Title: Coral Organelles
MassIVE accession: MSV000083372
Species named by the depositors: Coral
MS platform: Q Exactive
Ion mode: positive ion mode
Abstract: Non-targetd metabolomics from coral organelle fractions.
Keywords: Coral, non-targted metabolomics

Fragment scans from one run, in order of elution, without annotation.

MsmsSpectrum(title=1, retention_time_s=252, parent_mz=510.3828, mz_array=np.array([230.1897,231.1926,281.2007,282.2040,283.2163,510.3825]), intensity_array=np.array([0.527,0.088,0.180,0.048,0.032,1.000]))

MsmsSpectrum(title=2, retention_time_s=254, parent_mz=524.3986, mz_array=np.array([230.1896,231.1924,244.2072,293.2021,295.2154,296.2190,335.2450,522.3812,524.3981]), intensity_array=np.array([0.370,0.066,0.022,0.024,0.125,0.022,0.025,0.104,1.000]))

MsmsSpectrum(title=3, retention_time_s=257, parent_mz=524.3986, mz_array=np.array([106.0636,230.1901,231.1933,244.2043,281.1978,293.1998,295.2152,296.2174,335.2452,522.3812,524.3990]), intensity_array=np.array([0.012,0.387,0.068,0.034,0.017,0.015,0.131,0.033,0.035,0.088,1.000]))

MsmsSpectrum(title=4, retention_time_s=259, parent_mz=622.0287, mz_array=np.array([287.9483,289.9430,290.9259,331.9526,351.9578,353.9539,393.9702,413.9747,415.9690,455.9855,457.9830,475.9917,477.9892,478.9865,540.0053,541.0071,558.0167,622.0287]), intensity_array=np.array([0.008,0.011,0.007,0.018,0.014,0.009,0.034,0.026,0.020,0.031,0.012,0.038,0.057,0.008,0.152,0.020,0.050,1.000]))

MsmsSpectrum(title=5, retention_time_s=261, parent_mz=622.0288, mz_array=np.array([269.9370,287.9466,289.9443,329.9600,331.9504,351.9579,373.9630,393.9692,413.9767,415.9705,455.9867,457.9806,475.9948,477.9870,540.0056,541.0076,558.0163,622.0288]), intensity_array=np.array([0.010,0.009,0.010,0.008,0.020,0.013,0.010,0.038,0.020,0.023,0.034,0.010,0.036,0.061,0.152,0.017,0.053,1.000]))

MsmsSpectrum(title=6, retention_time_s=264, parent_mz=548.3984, mz_array=np.array([118.0657,134.0953,195.0868,199.1798,230.1911,231.1917,233.1648,268.2059,269.2065,281.1994,283.1952,295.2215,319.2163,400.2755,415.3205,494.0139,495.0076,548.3992]), intensity_array=np.array([0.021,0.017,0.013,0.013,0.105,0.027,0.013,0.315,0.074,0.116,0.015,0.026,0.048,0.016,0.013,0.013,0.014,1.000]))

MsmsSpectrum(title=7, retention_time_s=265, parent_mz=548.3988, mz_array=np.array([105.0337,118.0691,130.0657,132.0797,134.0988,146.0998,230.1888,231.1948,236.0843,268.2044,269.2068,281.1985,282.2052,283.2139,319.2158,548.3994]), intensity_array=np.array([0.011,0.011,0.011,0.014,0.014,0.014,0.156,0.025,0.011,0.296,0.053,0.101,0.034,0.014,0.034,1.000]))

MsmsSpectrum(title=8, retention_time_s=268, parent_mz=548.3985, mz_array=np.array([106.0644,130.0656,146.0983,158.0969,172.1207,212.1422,230.1885,231.1938,268.1436,268.2043,269.2075,281.1987,282.2014,319.2133,391.1746,467.4044,546.3688,548.3989]), intensity_array=np.array([0.016,0.011,0.017,0.013,0.014,0.012,0.136,0.034,0.012,0.287,0.037,0.132,0.025,0.040,0.015,0.018,0.012,1.000]))

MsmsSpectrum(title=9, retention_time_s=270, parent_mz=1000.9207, mz_array=np.array([120.0802,183.1478,211.1431,375.2128,944.9197,989.9275,990.1522,990.1886,990.3228,996.4321,996.6819,996.9244,997.1829,997.4297,997.6780,997.9280,998.1630,1000.9173]), intensity_array=np.array([0.247,0.185,0.095,0.121,0.079,0.149,0.089,0.121,0.114,0.220,0.391,1.000,0.531,0.526,0.891,0.563,0.187,0.703]))

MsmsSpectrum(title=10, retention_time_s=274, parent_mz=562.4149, mz_array=np.array([130.0668,212.1330,244.2066,268.2053,269.2077,294.1599,295.2154,296.2173,297.2201,299.1996,349.2516,373.2629,560.3955,562.4133]), intensity_array=np.array([0.022,0.011,0.035,0.376,0.101,0.014,0.141,0.027,0.018,0.013,0.012,0.015,0.049,1.000]))

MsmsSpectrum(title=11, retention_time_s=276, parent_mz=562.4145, mz_array=np.array([130.0660,144.0813,172.1138,229.9646,244.2059,268.2045,269.2083,295.2170,296.2221,319.2167,373.2634,560.3939,562.4149]), intensity_array=np.array([0.016,0.013,0.014,0.032,0.030,0.397,0.084,0.157,0.033,0.016,0.021,0.054,1.000]))

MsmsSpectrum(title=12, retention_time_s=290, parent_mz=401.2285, mz_array=np.array([97.9608,101.0573,103.0528,115.9608,119.0506,143.0840,161.0970,173.1347,187.0338,188.0526,208.9938,244.1919,256.1314,257.1346,295.2251,340.1855,399.2071,401.2293]), intensity_array=np.array([0.077,0.091,0.082,0.135,0.079,0.088,0.114,0.075,0.095,0.091,0.096,0.084,0.076,0.144,0.090,0.079,0.178,1.000]))

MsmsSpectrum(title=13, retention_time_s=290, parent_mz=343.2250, mz_array=np.array([105.0723,109.1019,117.0708,129.0702,131.0837,143.0858,145.0658,145.0997,147.0807,169.1014,183.1724,189.1276,197.1297,226.2231,240.2308,241.2350]), intensity_array=np.array([0.052,0.051,0.042,0.034,0.103,0.031,0.032,0.065,0.032,0.042,0.056,0.056,0.034,0.035,1.000,0.117]))

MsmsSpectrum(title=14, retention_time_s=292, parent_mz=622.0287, mz_array=np.array([287.9458,289.9438,291.9382,331.9516,351.9601,373.9638,393.9692,395.9630,413.9746,415.9731,455.9875,457.9831,475.9915,477.9885,540.0052,541.0077,558.0162,622.0285]), intensity_array=np.array([0.007,0.012,0.009,0.016,0.014,0.007,0.039,0.008,0.025,0.019,0.034,0.010,0.038,0.059,0.155,0.016,0.052,1.000]))

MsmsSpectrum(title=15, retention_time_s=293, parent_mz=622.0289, mz_array=np.array([287.9462,289.9440,291.9391,331.9557,351.9599,353.9557,393.9692,395.9656,413.9768,415.9725,455.9883,457.9827,475.9933,477.9895,540.0056,541.0062,558.0166,622.0297]), intensity_array=np.array([0.008,0.012,0.008,0.018,0.012,0.008,0.037,0.008,0.024,0.025,0.029,0.008,0.037,0.058,0.151,0.020,0.053,1.000]))

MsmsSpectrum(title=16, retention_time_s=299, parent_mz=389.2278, mz_array=np.array([105.0693,131.0656,157.1003,187.1102,193.0010,206.0646,206.1030,229.1029,230.1944,269.0175,269.9389,295.2162,307.0290,347.3066,358.1806,371.2124,387.2266,389.2247]), intensity_array=np.array([0.075,0.074,0.070,0.071,0.068,0.075,0.078,0.082,0.079,0.078,0.078,0.076,0.079,0.077,0.070,0.078,0.124,1.000]))

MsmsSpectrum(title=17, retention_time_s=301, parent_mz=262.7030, mz_array=np.array([106.0642,107.0870,117.0619,120.0804,130.0669,132.0818,134.0951,143.0796,145.0540,148.1158,168.1254,230.1910,231.1895,237.1672,244.2060,253.1719,255.1990,261.1118]), intensity_array=np.array([0.245,0.057,0.075,0.095,0.171,0.223,0.053,0.054,0.059,0.144,0.093,1.000,0.093,0.057,0.058,0.058,0.054,0.064]))

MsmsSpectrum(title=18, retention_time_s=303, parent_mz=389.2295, mz_array=np.array([99.0451,105.0701,144.0887,145.1012,161.1030,162.1454,167.0859,169.1022,179.0663,179.1097,185.0949,200.1286,220.1229,231.0565,245.0703,261.1562,331.9526,389.2257]), intensity_array=np.array([0.070,0.052,0.054,0.052,0.094,0.063,0.070,0.054,0.062,0.056,0.087,0.143,0.056,0.073,0.072,0.067,0.079,1.000]))

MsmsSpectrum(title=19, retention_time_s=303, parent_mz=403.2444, mz_array=np.array([120.0445,145.1027,182.1892,183.1649,183.1912,197.1687,199.1127,203.9939,209.1428,211.1463,230.1864,231.0590,237.0742,239.1445,287.1594,295.2092,401.2263,403.2452]), intensity_array=np.array([0.071,0.089,0.152,0.079,0.072,0.075,0.081,0.060,0.072,0.075,0.060,0.085,0.062,0.076,0.073,0.076,0.594,1.000]))

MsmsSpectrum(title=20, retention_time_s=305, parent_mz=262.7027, mz_array=np.array([95.0826,106.0667,107.0675,120.0767,130.0740,132.0801,133.0869,134.9661,144.0545,145.0196,149.0380,168.1295,197.1262,225.0403,226.0395,227.0188,230.1873,231.1911]), intensity_array=np.array([0.211,0.214,0.132,0.159,0.100,0.291,0.101,0.092,0.095,0.112,0.089,0.118,0.108,0.962,0.116,0.155,1.000,0.164]))

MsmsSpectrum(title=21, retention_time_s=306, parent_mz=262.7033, mz_array=np.array([106.0653,110.0664,117.0517,123.1189,125.0616,130.0643,132.0827,133.0851,134.0700,148.1107,155.9536,162.1293,205.9858,209.0906,225.0411,226.0469,230.1902,231.1896]), intensity_array=np.array([0.198,0.077,0.107,0.093,0.079,0.076,0.338,0.105,0.077,0.135,0.131,0.099,0.078,0.108,0.397,0.169,1.000,0.120]))

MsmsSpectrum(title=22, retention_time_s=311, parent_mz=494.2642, mz_array=np.array([109.0685,141.0720,184.0769,187.0672,211.1439,376.2574,429.2970,458.2868,459.2045,459.2893,460.2949,494.2639]), intensity_array=np.array([0.040,0.039,0.049,0.036,0.033,0.043,0.032,1.000,0.034,0.305,0.031,0.202]))

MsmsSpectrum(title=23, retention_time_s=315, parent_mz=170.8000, mz_array=np.array([106.0660,107.0228,107.0672,117.0604,118.0663,120.0728,128.0636,130.0644,131.0593,131.0767,132.0797,133.0784,134.0940,144.0800,146.0948,160.1120,167.9473,168.1322]), intensity_array=np.array([0.356,0.075,0.070,0.092,0.163,0.068,0.064,0.218,0.082,0.093,1.000,0.089,0.112,0.129,0.153,0.064,0.059,0.083]))

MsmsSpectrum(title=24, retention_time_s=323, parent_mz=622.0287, mz_array=np.array([269.9370,287.9450,289.9418,331.9510,351.9582,353.9563,373.9648,393.9695,413.9756,415.9726,455.9885,457.9828,475.9911,477.9892,540.0056,541.0078,558.0176,622.0287]), intensity_array=np.array([0.010,0.009,0.016,0.024,0.014,0.008,0.009,0.037,0.029,0.024,0.032,0.012,0.039,0.069,0.167,0.018,0.060,1.000]))

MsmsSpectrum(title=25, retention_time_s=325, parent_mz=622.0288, mz_array=np.array([268.2619,269.9346,289.9424,290.9257,331.9525,351.9589,393.9704,395.9632,413.9741,415.9728,455.9869,457.9807,475.9939,477.9889,540.0062,541.0103,558.0168,622.0289]), intensity_array=np.array([0.010,0.009,0.013,0.010,0.026,0.014,0.040,0.012,0.030,0.026,0.033,0.013,0.037,0.062,0.162,0.019,0.056,1.000]))

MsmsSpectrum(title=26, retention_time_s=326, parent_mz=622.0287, mz_array=np.array([287.9453,289.9426,290.9258,331.9530,351.9573,353.9518,393.9695,395.9647,413.9772,415.9723,455.9861,457.9826,475.9917,477.9868,540.0048,541.0073,558.0155,622.0291]), intensity_array=np.array([0.008,0.013,0.009,0.019,0.013,0.008,0.045,0.010,0.025,0.022,0.035,0.010,0.034,0.064,0.158,0.021,0.050,1.000]))

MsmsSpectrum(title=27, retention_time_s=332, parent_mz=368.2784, mz_array=np.array([99.0452,100.0462,107.0873,137.0918,143.0843,155.0786,158.1128,167.0420,167.0711,175.1095,181.0956,219.1721,230.1890,230.9219,233.0060,237.0196,309.2025,368.2758]), intensity_array=np.array([1.000,0.042,0.109,0.078,0.075,0.042,0.062,0.042,0.044,0.043,0.050,0.071,0.040,0.044,0.046,0.053,0.136,0.040]))

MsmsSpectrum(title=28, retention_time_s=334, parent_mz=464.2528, mz_array=np.array([97.0680,104.1019,109.0287,113.0632,116.9851,132.1012,137.0789,139.0363,151.1464,171.0692,179.1419,186.0936,249.0138,257.0155,301.1420,364.1708,366.1594,464.2543]), intensity_array=np.array([0.050,0.049,0.060,0.062,0.059,0.059,0.051,0.046,0.194,0.050,0.057,0.064,0.049,0.049,0.059,0.137,0.049,1.000]))

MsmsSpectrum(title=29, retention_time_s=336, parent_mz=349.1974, mz_array=np.array([95.0602,105.0705,107.0856,119.0849,131.0849,135.0822,161.0891,169.1007,185.0151,185.1333,199.1434,213.1150,213.1621,239.0814,270.9855,317.1722,327.9593,349.1965]), intensity_array=np.array([0.052,0.054,0.064,0.131,0.067,0.114,0.058,0.124,0.052,0.095,0.076,0.050,0.050,0.053,0.059,0.051,0.061,1.000]))

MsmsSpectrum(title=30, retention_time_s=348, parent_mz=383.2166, mz_array=np.array([104.0655,109.0316,124.0732,146.0989,147.0512,174.0633,184.0764,187.0735,205.1622,227.0669,245.1147,261.1106,265.0695,277.0612,293.2068,316.0885,373.9615,383.2155]), intensity_array=np.array([0.026,0.037,0.028,0.030,0.029,0.028,0.043,0.026,0.027,0.032,0.033,0.039,0.028,0.026,0.035,0.027,0.053,1.000]))

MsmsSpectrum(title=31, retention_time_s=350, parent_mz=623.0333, mz_array=np.array([287.9474,289.9417,291.9352,331.9521,351.9618,353.9547,393.9707,395.9661,413.9756,415.9709,455.9845,457.9824,475.9889,477.9875,540.0043,541.0068,558.0153,623.0300]), intensity_array=np.array([0.051,0.081,0.061,0.093,0.076,0.062,0.241,0.052,0.142,0.143,0.185,0.064,0.214,0.402,1.000,0.110,0.302,0.889]))

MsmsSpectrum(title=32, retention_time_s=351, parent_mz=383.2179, mz_array=np.array([97.0705,99.0435,121.0608,139.0807,143.0912,145.0996,147.0794,159.1194,179.0863,184.1245,201.0499,205.0345,226.1766,229.0492,245.1083,295.2175,381.2067,383.2194]), intensity_array=np.array([0.054,0.064,0.047,0.060,0.053,0.053,0.077,0.062,0.051,0.048,0.075,0.049,0.047,0.064,0.105,0.101,0.104,1.000]))

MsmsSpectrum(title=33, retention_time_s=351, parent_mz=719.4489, mz_array=np.array([237.0109,357.2031,359.2191,360.2212,381.2008,383.2182,384.2214,385.2325]), intensity_array=np.array([0.030,0.030,0.414,0.072,0.058,1.000,0.203,0.186]))

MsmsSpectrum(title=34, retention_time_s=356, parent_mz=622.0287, mz_array=np.array([289.9407,290.9256,329.9573,331.9523,351.9595,353.9507,391.9747,393.9702,413.9761,415.9706,455.9874,457.9873,475.9942,477.9908,540.0061,541.0060,558.0179,622.0287]), intensity_array=np.array([0.008,0.008,0.008,0.022,0.014,0.008,0.008,0.036,0.029,0.026,0.036,0.009,0.035,0.065,0.166,0.016,0.049,1.000]))

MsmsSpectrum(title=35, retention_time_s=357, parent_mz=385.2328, mz_array=np.array([97.0641,99.0444,105.0704,107.0531,109.0990,129.0397,143.0866,157.1037,185.0954,192.9497,197.0752,199.1114,218.1925,229.1867,248.1498,305.1569,326.2617,385.2354]), intensity_array=np.array([0.118,0.126,0.063,0.055,0.059,0.089,0.060,0.093,0.055,0.055,0.055,0.067,0.056,0.071,0.056,0.055,0.056,1.000]))

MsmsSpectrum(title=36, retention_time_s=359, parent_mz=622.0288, mz_array=np.array([269.9343,289.9430,331.9537,351.9585,373.9636,393.9695,395.9663,413.9746,415.9713,455.9865,457.9838,475.9926,477.9873,478.9868,540.0051,541.0103,558.0162,622.0283]), intensity_array=np.array([0.008,0.013,0.021,0.015,0.008,0.035,0.008,0.025,0.026,0.033,0.012,0.039,0.067,0.009,0.155,0.017,0.055,1.000]))

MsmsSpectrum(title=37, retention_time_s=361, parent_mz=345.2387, mz_array=np.array([129.0665,131.0859,147.0797,149.0239,150.0243,157.0962,189.1238,197.1303,245.0789,247.0248,303.0825,304.0894,305.0890,345.2411]), intensity_array=np.array([0.036,0.036,0.033,0.722,0.043,0.041,0.032,0.034,0.112,0.045,1.000,0.154,0.038,0.080]))

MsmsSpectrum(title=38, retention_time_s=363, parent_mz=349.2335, mz_array=np.array([107.0843,109.1014,119.0828,135.0837,137.0589,142.0779,143.0844,147.0770,149.0159,175.0232,183.1185,191.1420,266.0893,302.2484,311.1486,331.9633,332.2661,349.2334]), intensity_array=np.array([0.071,0.109,0.081,0.046,0.095,0.042,0.075,0.043,0.076,0.043,0.058,0.045,0.044,0.079,0.044,0.045,0.045,1.000]))

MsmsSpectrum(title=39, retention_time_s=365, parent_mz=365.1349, mz_array=np.array([119.0843,123.0460,126.0209,129.0688,131.0871,143.0927,157.0978,163.0933,186.0985,191.1453,201.1648,249.1855,262.0726,275.1813,294.2579,362.3245,363.2560,365.1372]), intensity_array=np.array([0.110,0.114,0.143,0.127,0.097,0.090,0.084,0.069,0.069,0.114,0.104,0.064,0.070,0.071,0.062,0.070,0.073,1.000]))

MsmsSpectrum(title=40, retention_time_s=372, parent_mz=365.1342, mz_array=np.array([109.1043,119.0871,129.0692,131.0834,133.1044,135.1203,145.0986,153.1268,163.0754,171.1162,179.1393,194.1295,198.1385,199.1476,223.1496,243.0974,347.2535,365.1350]), intensity_array=np.array([0.023,0.023,0.030,0.051,0.038,0.028,0.038,0.030,0.028,0.023,0.026,0.024,0.027,0.023,0.025,0.050,0.029,1.000]))

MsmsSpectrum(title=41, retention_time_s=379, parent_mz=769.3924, mz_array=np.array([365.1349,365.2035,366.1376,367.1521,367.2225,368.2265,369.2299,427.2431]), intensity_array=np.array([1.000,0.033,0.239,0.031,0.785,0.205,0.035,0.179]))

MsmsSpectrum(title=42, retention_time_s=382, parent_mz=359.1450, mz_array=np.array([143.0352,149.0236,150.0262,155.0672,245.0755,253.0719,271.0841,297.0640,303.0813,304.0872,305.0835,359.1448]), intensity_array=np.array([0.007,0.180,0.034,0.010,0.015,0.010,0.015,0.017,0.214,0.046,0.007,1.000]))

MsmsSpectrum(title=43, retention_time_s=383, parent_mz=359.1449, mz_array=np.array([95.0822,105.0375,109.0688,115.0573,121.0358,149.0231,149.0950,154.0836,155.0653,157.1050,171.0830,245.0737,247.0204,275.1449,301.1424,303.0818,304.0848,359.1444]), intensity_array=np.array([0.019,0.026,0.018,0.018,0.022,0.305,0.018,0.017,0.025,0.019,0.020,0.023,0.019,0.031,0.056,0.354,0.048,1.000]))

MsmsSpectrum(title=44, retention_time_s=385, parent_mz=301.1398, mz_array=np.array([107.0805,109.1061,117.0683,128.0601,132.0854,136.9323,157.1045,158.1010,175.1440,184.1155,197.1333,199.0917,199.1449,245.0729,271.0807,282.0403,283.3188,301.1413]), intensity_array=np.array([0.093,0.090,0.090,0.135,0.131,0.097,0.122,0.148,0.089,0.081,0.123,0.102,0.124,0.080,0.081,0.085,0.094,1.000]))

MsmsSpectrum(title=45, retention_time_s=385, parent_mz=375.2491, mz_array=np.array([98.9859,111.0671,129.0192,135.0822,137.0454,144.0786,145.0654,179.0835,181.0870,215.1065,234.1826,246.1854,249.1592,255.1386,275.1581,347.2524,373.2270,375.2490]), intensity_array=np.array([0.094,0.049,0.067,0.084,0.102,0.141,0.058,0.051,0.060,0.063,0.074,0.133,0.049,0.098,0.063,0.099,0.086,1.000]))

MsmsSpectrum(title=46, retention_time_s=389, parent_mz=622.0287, mz_array=np.array([269.9364,289.9411,290.9255,331.9545,341.2072,351.9571,353.9540,393.9699,413.9744,415.9715,455.9847,457.9845,475.9920,477.9886,540.0051,541.0076,558.0141,622.0287]), intensity_array=np.array([0.009,0.012,0.010,0.024,0.013,0.019,0.008,0.042,0.030,0.025,0.040,0.013,0.031,0.070,0.165,0.015,0.057,1.000]))

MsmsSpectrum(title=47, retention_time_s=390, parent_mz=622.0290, mz_array=np.array([269.9365,289.9422,290.9256,331.9528,333.9461,351.9594,353.9529,393.9681,413.9742,415.9711,455.9857,457.9826,475.9939,477.9892,540.0057,541.0078,558.0162,622.0293]), intensity_array=np.array([0.007,0.013,0.008,0.016,0.008,0.015,0.009,0.037,0.025,0.020,0.033,0.010,0.037,0.065,0.156,0.022,0.050,1.000]))

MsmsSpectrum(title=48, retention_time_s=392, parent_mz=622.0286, mz_array=np.array([287.9456,289.9413,331.9533,351.9568,373.9650,393.9695,395.9669,413.9768,415.9712,455.9862,457.9797,475.9942,477.9890,478.9851,540.0058,541.0101,558.0175,622.0290]), intensity_array=np.array([0.008,0.012,0.025,0.014,0.010,0.039,0.009,0.024,0.024,0.039,0.009,0.037,0.065,0.009,0.158,0.023,0.052,1.000]))

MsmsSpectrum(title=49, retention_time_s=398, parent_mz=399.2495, mz_array=np.array([98.9844,105.0352,105.0711,115.9578,121.1008,123.1170,132.1531,137.0549,171.0126,175.1474,198.1033,204.9764,223.0713,309.2774,310.2831,311.2863,315.2644,399.2468]), intensity_array=np.array([0.133,0.043,0.069,0.041,0.050,0.036,0.035,0.035,0.032,0.031,0.045,0.032,0.032,1.000,0.163,0.039,0.044,0.754]))

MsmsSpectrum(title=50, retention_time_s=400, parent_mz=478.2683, mz_array=np.array([442.2910,443.2949,478.2693]), intensity_array=np.array([1.000,0.293,0.177]))

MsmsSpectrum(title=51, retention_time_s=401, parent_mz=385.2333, mz_array=np.array([105.0773,107.0587,115.0934,123.0443,132.0939,133.0985,148.0532,171.1370,177.1619,243.1586,269.0672,323.2597,324.3242,325.2109,325.3305,326.2161,338.3459,354.2378]), intensity_array=np.array([0.056,0.047,0.051,0.064,0.046,0.103,0.054,0.121,0.046,0.051,0.047,0.051,0.155,1.000,0.053,0.149,0.104,0.049]))

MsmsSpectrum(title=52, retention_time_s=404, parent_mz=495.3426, mz_array=np.array([150.0688,161.0947,168.0783,168.1345,169.0447,169.0815,295.1650,436.2853,476.3535,476.3881,492.3781,495.3427]), intensity_array=np.array([0.051,0.012,0.262,0.010,0.012,0.041,0.011,0.009,0.009,0.019,0.008,1.000]))

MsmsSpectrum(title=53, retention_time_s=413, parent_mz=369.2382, mz_array=np.array([95.0523,95.0866,99.9838,105.0696,128.0625,129.0602,151.0787,159.1365,169.0925,170.1068,189.1623,199.1439,211.1442,212.1533,309.1268,324.3258,329.2384,367.2794]), intensity_array=np.array([0.054,0.073,0.050,0.054,0.041,0.058,0.067,0.046,0.040,0.079,0.040,0.044,0.056,0.054,0.038,0.054,0.066,1.000]))

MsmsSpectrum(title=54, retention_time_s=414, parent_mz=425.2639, mz_array=np.array([98.9704,99.9885,105.0699,107.0903,123.1153,133.0940,136.9718,145.1021,161.1001,171.1185,175.1524,187.1060,203.1479,209.1202,307.2105,308.2433,367.2213,425.2639]), intensity_array=np.array([0.048,0.050,0.082,0.042,0.066,0.049,0.041,0.040,0.074,0.053,0.076,0.057,0.040,0.047,0.048,0.044,0.115,1.000]))

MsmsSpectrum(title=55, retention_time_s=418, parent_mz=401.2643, mz_array=np.array([109.0987,131.0898,135.0829,137.0436,137.0918,138.0525,145.0979,147.1155,157.1040,201.1651,215.1761,223.1453,267.2070,271.9288,293.2240,311.2403,353.3602,401.2633]), intensity_array=np.array([0.079,0.139,0.086,0.362,0.086,0.088,0.107,0.191,0.090,0.115,0.140,0.135,0.078,0.074,0.093,0.078,0.130,1.000]))

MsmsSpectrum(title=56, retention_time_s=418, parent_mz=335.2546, mz_array=np.array([105.0689,107.0906,108.0862,109.0664,121.1003,123.0801,124.0830,135.1167,136.0818,137.1357,143.0839,151.1129,163.1107,165.1265,170.1098,179.1439,191.1098,335.2548]), intensity_array=np.array([0.072,0.065,0.046,0.062,0.095,0.091,0.047,0.089,0.047,0.052,0.048,1.000,0.075,0.071,0.051,0.129,0.062,0.190]))

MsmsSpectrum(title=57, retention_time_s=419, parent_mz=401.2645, mz_array=np.array([107.0903,109.1023,118.0675,121.1028,123.0450,124.1179,137.0460,137.0908,143.0903,148.9656,156.0891,175.1145,175.1521,187.1470,328.2010,341.1794,353.3533,401.2652]), intensity_array=np.array([0.115,0.139,0.077,0.088,0.079,0.092,1.000,0.074,0.082,0.081,0.076,0.079,0.082,0.086,0.100,0.132,0.095,0.448]))

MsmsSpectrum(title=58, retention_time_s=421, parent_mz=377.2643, mz_array=np.array([98.9861,119.0856,130.0703,131.0849,135.0767,143.0567,147.1152,155.0084,157.1032,165.0906,177.1282,203.1797,209.1343,211.1430,347.2704,357.2284,375.2596,377.2659]), intensity_array=np.array([1.000,0.041,0.040,0.037,0.051,0.040,0.071,0.550,0.120,0.079,0.070,0.040,0.051,0.055,0.070,0.039,0.058,0.039]))

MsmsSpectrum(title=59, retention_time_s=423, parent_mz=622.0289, mz_array=np.array([269.9346,289.9402,329.9587,331.9552,351.9606,353.9530,393.9693,395.9641,413.9757,415.9733,455.9872,457.9856,475.9920,477.9886,540.0051,541.0061,558.0154,622.0288]), intensity_array=np.array([0.010,0.015,0.008,0.023,0.015,0.009,0.040,0.008,0.028,0.024,0.034,0.008,0.038,0.063,0.158,0.016,0.060,1.000]))

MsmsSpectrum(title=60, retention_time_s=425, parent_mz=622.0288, mz_array=np.array([287.9450,289.9426,290.9273,331.9537,351.9589,373.9640,393.9702,413.9768,415.9715,455.9867,457.9828,475.9923,477.9893,478.9857,540.0056,541.0082,558.0184,622.0291]), intensity_array=np.array([0.010,0.013,0.008,0.024,0.015,0.010,0.046,0.027,0.026,0.033,0.010,0.042,0.061,0.011,0.170,0.018,0.057,1.000]))

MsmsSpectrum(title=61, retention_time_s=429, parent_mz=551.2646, mz_array=np.array([96.0460,149.1393,184.0729,186.0800,422.2549,433.2078,449.2320,461.2333,476.2125,493.2550,503.2494,521.2484,522.2490,533.2523,534.2520,548.3914,549.2522,551.2620]), intensity_array=np.array([0.057,0.054,0.175,0.119,0.062,0.106,0.074,0.070,0.055,0.100,0.059,0.277,0.146,0.184,0.100,0.064,1.000,0.921]))

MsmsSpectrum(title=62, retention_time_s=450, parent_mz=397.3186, mz_array=np.array([97.0695,143.0697,144.0801,145.0840,161.1296,173.1007,185.0157,189.1319,191.1072,199.1493,235.1451,269.1189]), intensity_array=np.array([0.032,0.044,1.000,0.126,0.037,0.128,0.031,0.036,0.067,0.032,0.036,0.051]))

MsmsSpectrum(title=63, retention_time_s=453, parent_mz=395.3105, mz_array=np.array([98.9849,105.0738,144.0733,155.0095,159.1164,191.0299,211.1577,223.1508,240.1466,249.1646,282.1680,295.1694,310.2997,347.0847,375.2873,377.3230,393.2969,395.3131]), intensity_array=np.array([0.367,0.100,0.151,0.063,0.103,0.078,0.077,0.116,0.091,0.076,0.115,0.074,0.061,0.087,0.068,0.067,0.129,1.000]))

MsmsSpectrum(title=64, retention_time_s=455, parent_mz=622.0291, mz_array=np.array([287.9465,289.9445,290.9256,331.9515,351.9592,373.9643,393.9694,413.9756,415.9718,455.9860,457.9810,475.9947,477.9871,478.9857,540.0060,541.0089,558.0156,622.0289]), intensity_array=np.array([0.010,0.012,0.008,0.020,0.014,0.007,0.043,0.024,0.024,0.031,0.014,0.042,0.061,0.008,0.157,0.016,0.055,1.000]))

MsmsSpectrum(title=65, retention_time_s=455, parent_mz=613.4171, mz_array=np.array([111.1185,137.0682,138.0477,161.1362,165.0611,166.0518,183.0725,335.2567,521.3719,539.2432,567.2967,568.3075,581.3378,581.3897,582.3962,583.3933,610.2726,611.3010]), intensity_array=np.array([0.075,0.129,0.078,0.073,0.469,0.071,0.380,0.096,0.096,0.277,0.192,0.077,0.131,1.000,0.386,0.173,0.074,0.103]))

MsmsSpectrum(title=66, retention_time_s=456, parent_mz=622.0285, mz_array=np.array([269.9369,289.9420,331.9528,351.9601,353.9544,393.9686,395.9685,413.9756,415.9710,455.9870,457.9803,475.9930,477.9876,478.9835,540.0056,541.0093,558.0161,622.0287]), intensity_array=np.array([0.012,0.015,0.023,0.022,0.010,0.040,0.010,0.030,0.024,0.045,0.012,0.044,0.079,0.011,0.169,0.023,0.064,1.000]))

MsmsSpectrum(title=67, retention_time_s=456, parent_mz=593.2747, mz_array=np.array([162.1291,163.0775,173.1319,211.0672,224.1421,435.2429,460.2271,461.2270,485.2478,492.2557,503.2321,533.2518,534.2497,535.2844,547.1941,565.2687,591.2407,593.2745]), intensity_array=np.array([0.031,0.027,0.047,0.027,0.027,0.039,0.041,0.041,0.036,0.031,0.034,0.271,0.098,0.033,0.024,0.047,0.033,1.000]))

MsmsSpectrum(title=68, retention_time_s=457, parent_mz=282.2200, mz_array=np.array([130.0612,132.0784,134.0966,135.0995,181.0659,185.1326,191.1457,201.0712,210.1266,211.1360,212.1428,225.8939,240.2632,268.1990,282.2201]), intensity_array=np.array([0.030,0.033,0.763,0.033,0.030,0.023,0.028,0.038,0.088,0.150,0.052,0.028,0.034,0.028,1.000]))

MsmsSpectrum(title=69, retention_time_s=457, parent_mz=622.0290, mz_array=np.array([289.9443,331.9549,351.9574,353.9557,373.9613,393.9694,413.9771,415.9710,455.9875,457.9834,475.9922,477.9872,478.9852,540.0054,541.0063,558.0151,559.0165,622.0289]), intensity_array=np.array([0.011,0.022,0.014,0.010,0.010,0.036,0.031,0.025,0.029,0.013,0.041,0.061,0.010,0.155,0.017,0.052,0.010,1.000]))

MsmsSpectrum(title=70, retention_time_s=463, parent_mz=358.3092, mz_array=np.array([105.0710,107.0849,119.0842,122.0952,130.0677,148.0750,149.1367,164.1479,179.0026,185.1347,190.1638,217.1535,218.1553,232.1586,237.2249,298.1388,335.0136,358.3046]), intensity_array=np.array([1.000,0.096,0.077,0.150,0.055,0.093,0.052,0.056,0.061,0.058,0.067,0.055,0.087,0.074,0.054,0.052,0.063,0.254]))

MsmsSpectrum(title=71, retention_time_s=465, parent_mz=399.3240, mz_array=np.array([145.1014,147.0768,173.0948,174.0984,175.1131,187.1122,191.1063,192.1110,199.1155,202.1249,215.1428,227.1375,229.1585,241.1562,255.1773,381.3120,382.3174,383.3319]), intensity_array=np.array([0.046,0.098,0.700,0.123,0.226,0.076,1.000,0.102,0.041,0.046,0.086,0.060,0.049,0.070,0.047,0.133,0.090,0.053]))

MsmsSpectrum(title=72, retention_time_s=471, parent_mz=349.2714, mz_array=np.array([106.0739,123.0804,124.0864,147.1187,179.1164,179.1431,180.1457,293.2063,294.2138,331.2567,349.2727]), intensity_array=np.array([0.043,0.108,0.034,0.050,0.032,1.000,0.071,0.072,0.065,0.031,0.166]))

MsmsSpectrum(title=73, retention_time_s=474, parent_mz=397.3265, mz_array=np.array([95.0899,111.1156,133.1026,144.0806,145.0980,149.1298,157.1014,175.1120,183.1153,197.1290,199.1348,211.1483,219.1404,229.1555,269.1935,271.1967,381.3041,397.3264]), intensity_array=np.array([0.079,0.099,0.153,0.107,0.086,0.138,0.091,0.101,0.149,0.123,0.088,0.081,0.081,0.080,0.118,0.082,0.130,1.000]))

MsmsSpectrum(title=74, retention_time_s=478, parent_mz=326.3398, mz_array=np.array([100.0776,103.0552,114.0910,116.1041,130.1240,144.1411,171.1105,172.1732,186.1849,199.9690,214.2172,256.2622,257.2648,265.2223,279.0989,282.3126,284.2950,326.3395]), intensity_array=np.array([0.023,0.014,0.013,0.014,0.030,0.037,0.014,0.027,0.028,0.014,0.016,0.316,0.068,0.020,0.014,0.017,0.025,1.000]))
